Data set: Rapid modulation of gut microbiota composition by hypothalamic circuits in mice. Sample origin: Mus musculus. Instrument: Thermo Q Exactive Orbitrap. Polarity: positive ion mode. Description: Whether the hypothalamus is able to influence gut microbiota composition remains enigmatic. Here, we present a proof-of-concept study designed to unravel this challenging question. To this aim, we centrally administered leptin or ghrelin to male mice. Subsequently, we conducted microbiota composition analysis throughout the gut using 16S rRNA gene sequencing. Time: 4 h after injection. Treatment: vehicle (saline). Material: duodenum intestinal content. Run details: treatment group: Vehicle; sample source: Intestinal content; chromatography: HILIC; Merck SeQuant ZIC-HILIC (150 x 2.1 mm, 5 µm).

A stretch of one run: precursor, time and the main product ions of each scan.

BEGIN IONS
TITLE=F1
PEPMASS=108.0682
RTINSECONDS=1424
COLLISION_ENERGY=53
87.5827 34
73.6492 35
71.9777 32
62.9998 100
60.3440 28
57.1001 28
53.7682 25
END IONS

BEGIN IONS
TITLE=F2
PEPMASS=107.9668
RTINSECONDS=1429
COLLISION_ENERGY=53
92.0040 48
62.9998 100
END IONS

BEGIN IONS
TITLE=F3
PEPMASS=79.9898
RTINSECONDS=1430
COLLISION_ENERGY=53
76.8508 99
54.5677 84
52.4331 100
51.6752 91
END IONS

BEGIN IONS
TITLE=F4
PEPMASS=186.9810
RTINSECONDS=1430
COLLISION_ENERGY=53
90.3603 29
76.3966 31
70.8763 32
70.0655 100
65.6870 29
62.9295 42
END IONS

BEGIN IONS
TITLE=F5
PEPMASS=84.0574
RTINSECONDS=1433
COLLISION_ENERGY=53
64.0377 43
56.0498 100
END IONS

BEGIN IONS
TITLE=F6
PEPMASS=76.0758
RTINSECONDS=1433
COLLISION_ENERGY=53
76.0759 14
59.4665 10
59.3249 9
58.0655 100
57.0772 9
END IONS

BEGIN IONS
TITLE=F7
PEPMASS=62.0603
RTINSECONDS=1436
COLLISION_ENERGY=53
62.0604 100
57.5479 9
END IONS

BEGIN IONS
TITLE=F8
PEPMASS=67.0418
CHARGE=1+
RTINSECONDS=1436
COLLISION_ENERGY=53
67.0293 100
66.0340 61
END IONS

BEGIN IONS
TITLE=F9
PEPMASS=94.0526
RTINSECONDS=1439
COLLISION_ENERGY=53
92.0023 100
78.7342 81
73.6294 76
71.1293 76
64.2888 71
62.2989 71
56.8139 69
53.3462 63
52.0188 87
END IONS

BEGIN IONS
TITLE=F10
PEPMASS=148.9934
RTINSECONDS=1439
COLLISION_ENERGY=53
111.0164 100
92.0019 95
79.0648 95
66.0180 73
END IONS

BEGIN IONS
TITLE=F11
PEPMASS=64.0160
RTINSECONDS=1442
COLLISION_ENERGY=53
60.2436 100
52.1671 95
END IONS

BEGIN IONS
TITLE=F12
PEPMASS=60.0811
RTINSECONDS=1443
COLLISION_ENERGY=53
60.0811 100
60.0560 2
60.0533 1
60.0448 4
END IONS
